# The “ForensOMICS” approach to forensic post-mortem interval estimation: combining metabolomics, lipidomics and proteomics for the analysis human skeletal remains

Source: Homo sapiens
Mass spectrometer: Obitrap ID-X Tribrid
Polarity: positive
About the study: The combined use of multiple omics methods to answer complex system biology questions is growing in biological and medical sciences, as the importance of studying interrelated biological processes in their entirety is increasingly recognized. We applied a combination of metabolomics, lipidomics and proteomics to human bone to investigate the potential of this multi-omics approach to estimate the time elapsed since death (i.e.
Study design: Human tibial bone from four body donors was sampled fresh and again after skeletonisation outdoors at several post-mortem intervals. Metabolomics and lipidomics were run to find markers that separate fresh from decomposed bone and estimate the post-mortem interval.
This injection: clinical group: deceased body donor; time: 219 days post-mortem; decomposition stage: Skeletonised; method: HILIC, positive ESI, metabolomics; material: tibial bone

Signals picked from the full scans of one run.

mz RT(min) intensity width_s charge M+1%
170.3759 2.01 1.8e5 3 - -
170.3719 2.01 1.7e5 3 - -
170.4975 2.01 1.4e5 3 - -
170.5011 2.01 1.3e5 3 - -
175.8752 2.02 1.7e5 5 - -
490.1959 2.03 1.9e5 5 - -
166.8718 2.03 1.1e5 4 - -
727.9954 2.04 3.1e5 4 - -
696.5001 2.04 2.8e5 4 - -
724.5166 2.04 2.4e5 4 - -
181.3827 2.04 2.0e5 4 - -
181.3785 2.04 1.5e5 4 - -
790.5559 2.07 2.0e5 4 - -
513.3652 2.08 2.8e5 4 3 102
535.3335 2.08 2.2e5 2 - -
783.0443 2.10 2.6e5 3 - -
259.1435 2.10 1.5e5 4 - -
556.4033 2.12 3.1e5 3 - -
504.0226 2.12 2.7e5 3 3 70
215.1247 2.13 3.0e5 5 - -
747.0198 2.13 1.9e5 3 - -
299.1091 2.13 1.6e5 3 - -
849.5996 2.14 2.4e5 5 - -
602.0936 2.14 2.0e5 6 - -
579.3593 2.14 1.9e5 3 - -
572.4308 2.15 3.2e5 5 - -
600.4296 2.15 3.1e5 5 - -
871.6128 2.15 3.0e5 2 - -
529.7046 2.15 2.8e5 4 3 91
528.4038 2.15 1.4e5 5 - -
513.8877 2.15 3.2e5 4 - -
860.6650 2.15 2.7e5 7 - -
680.4727 2.15 2.6e5 2 - -
856.5941 2.15 2.5e5 3 - -
684.5608 2.15 2.2e5 8 - -
172.1327 2.15 2.0e5 2 - -
860.5758 2.15 2.0e5 3 - -
562.7229 2.16 3.0e5 6 - -
120.0552 2.16 7.2e4 5 - -
193.1428 2.17 2.9e5 5 - -
195.1373 2.17 2.7e5 3 - -
221.1378 2.17 1.4e5 4 - -
103.0749 2.17 1.4e5 3 - -
570.0699 2.18 1.8e5 4 - -
100.1818 2.18 1.2e5 4 - -
251.1634 2.18 1.2e5 5 - -
416.2487 2.18 1.2e5 2 - -
580.4273 2.19 2.6e5 3 - -
198.1481 2.19 2.6e5 3 - -
483.3759 2.19 2.6e5 4 - -
728.5860 2.19 2.5e5 3 - -
900.6213 2.19 2.5e5 3 - -
283.1507 2.19 2.3e5 4 - -
600.9316 2.19 2.1e5 4 - -
992.7428 2.19 2.1e5 7 - -
281.1951 2.19 2.0e5 4 - -
772.6123 2.19 1.9e5 4 - -
616.0936 2.19 1.9e5 7 - -
100.2375 2.19 1.8e5 3 - -
616.9578 2.19 1.5e5 3 - -
100.2356 2.19 1.5e5 4 - -
100.1799 2.19 1.5e5 4 - -
102.6277 2.19 1.4e5 5 - -
744.5817 2.19 1.4e5 8 - -
920.6853 2.19 1.3e5 7 - -
545.0494 2.19 1.3e5 3 - -
102.6834 2.19 1.3e5 2 - -
102.6259 2.19 1.3e5 2 - -
353.2300 2.19 1.3e5 4 - -
514.3894 2.19 1.3e5 8 - -
138.0546 2.19 1.3e5 3 - -
102.6816 2.19 1.2e5 2 - -
630.4409 2.19 1.2e5 4 - -
295.2258 2.19 1.1e5 3 - -
367.2094 2.19 1.1e5 6 - -
102.7376 2.19 8.3e4 3 - -
156.0649 2.19 7.6e4 3 - -
544.3802 2.20 1.8e5 3 - -
631.1084 2.20 1.0e5 4 - -
577.4011 2.21 9.2e4 7 - -
666.9711 2.22 1.8e5 4 - -
340.3569 2.22 1.5e5 3 - -
592.0768 2.22 1.0e5 7 - -
165.1117 2.22 1.0e5 4 - -
437.2350 2.22 7.7e4 4 - -
663.4523 2.22 6.6e4 24 - -
296.1270 2.22 6.0e4 6 - -
624.4542 2.23 2.0e5 6 - -
559.0549 2.23 2.0e5 6 3 77
384.2225 2.23 1.7e5 3 - -
428.2480 2.23 1.5e5 2 - -
253.1639 2.23 1.5e5 4 - -
493.9840 2.23 1.5e5 3 - -
713.0083 2.23 1.5e5 5 - -
829.5657 2.23 1.4e5 6 2 100
267.1565 2.23 1.2e5 5 - -
861.6685 2.23 1.2e5 5 - -
584.7461 2.23 1.2e5 4 - -
438.3781 2.23 1.1e5 8 - -
656.5293 2.23 9.9e4 6 - -
314.2166 2.23 9.6e4 2 - -
483.3027 2.23 9.1e4 2 - -
393.2243 2.23 7.9e4 3 - -
506.3917 2.23 7.8e4 11 - -
358.2427 2.23 7.7e4 4 - -
105.0718 2.23 7.2e4 5 - -
211.1071 2.23 6.8e4 6 - -
452.3940 2.23 6.5e4 7 - -
178.0969 2.23 5.5e4 3 - -
284.3302 2.24 2.9e5 3 - -
710.9973 2.24 2.5e5 5 - -
342.3724 2.24 2.4e5 3 - -
969.6688 2.24 2.4e5 6 - -
573.7305 2.24 2.2e5 5 3 79
309.1413 2.24 1.9e5 2 - -
217.0965 2.24 1.9e5 4 - -
482.4042 2.24 1.8e5 2 - -
203.0808 2.24 1.8e5 6 - -
483.8773 2.24 1.5e5 5 - -
245.1352 2.24 1.3e5 3 - -
616.7614 2.24 1.3e5 5 - -
231.1119 2.24 1.3e5 3 - -
244.0960 2.24 1.3e5 2 - -
511.3258 2.24 1.2e5 3 - -
851.5785 2.24 1.1e5 7 2 99
550.9193 2.24 9.9e4 5 - -
536.4021 2.24 9.6e4 14 - -
472.2741 2.24 9.3e4 2 - -
890.5810 2.24 8.9e4 2 - -
287.1593 2.24 8.7e4 3 - -
105.1275 2.24 8.6e4 4 - -
251.1845 2.24 7.9e4 3 - -
105.1294 2.24 6.9e4 5 - -
740.4623 2.24 6.7e4 9 - -
184.9850 2.24 5.3e4 22 - -
464.4298 2.26 5.4e4 11 - -
217.1063 2.26 5.4e4 3 - -
186.1118 2.27 2.5e5 4 - -
616.4278 2.27 2.0e5 4 - -
652.7911 2.27 1.6e5 6 - -
327.0071 2.27 1.6e5 5 - -
644.4080 2.27 1.3e5 5 - -
621.4239 2.27 1.2e5 6 - -
286.3093 2.27 1.0e5 3 - -
184.1324 2.27 9.9e4 4 - -
310.3458 2.27 9.9e4 3 - -
630.7683 2.27 8.8e4 6 - -
179.1270 2.27 7.5e4 3 - -
419.3149 2.27 7.4e4 25 - -
239.0807 2.27 6.8e4 3 - -
102.1273 2.27 5.7e4 4 - -
181.0964 2.27 5.3e4 5 - -
212.1637 2.27 5.1e4 3 - -
187.1258 2.28 6.6e4 20 - -
574.3989 2.28 6.1e4 6 - -
312.3251 2.28 5.9e4 3 - -
732.5087 2.28 2.3e5 4 2 82
911.6259 2.28 1.7e5 6 - -
645.7833 2.28 1.0e5 8 - -
674.9678 2.28 8.8e4 5 2 112
660.7951 2.28 8.2e4 3 - -
696.9812 2.28 6.9e4 4 - -
479.3081 2.28 6.5e4 6 - -
988.6789 2.28 4.2e4 3 - -
111.0912 2.28 4.0e4 6 - -
134.0628 2.29 2.6e5 4 - -
754.5209 2.29 1.9e5 5 2 104
776.5345 2.29 1.7e5 5 2 65
201.1090 2.29 1.7e5 5 - -
267.1792 2.29 1.4e5 6 - -
282.0751 2.29 1.4e5 7 - -
588.4055 2.29 1.1e5 7 3 87
308.3302 2.29 1.0e5 2 - -
628.7715 2.29 1.0e5 7 - -
402.2688 2.29 9.4e4 3 - -
446.2951 2.29 7.8e4 3 - -
229.1038 2.31 8.1e4 3 - -
523.6683 2.31 3.8e4 4 - -
258.2782 2.32 1.9e5 4 - -
955.6530 2.32 1.2e5 4 - -
228.2677 2.32 1.0e5 3 - -
718.4931 2.32 9.8e4 6 2 82
895.6052 2.32 5.1e4 4 - -
660.1203 2.32 4.4e4 4 - -
628.4373 2.33 2.8e5 7 - -
164.0813 2.33 1.6e5 5 - -
149.0704 2.33 9.3e4 7 - -
183.1121 2.33 9.1e4 7 - -
151.0861 2.33 6.7e4 13 - -
258.1440 2.33 6.7e4 5 - -
741.0079 2.33 6.5e4 6 2 67
166.1221 2.33 4.8e4 6 - -
724.4318 2.33 4.5e4 3 - -
128.0701 2.33 4.0e4 12 - -
798.5475 2.34 1.6e5 3 2 76
603.0811 2.34 7.6e4 6 3 107
490.3213 2.34 7.3e4 4 - -
617.7566 2.34 7.3e4 6 3 110
582.0354 2.34 6.4e4 6 - -
757.0337 2.34 6.2e4 18 - -
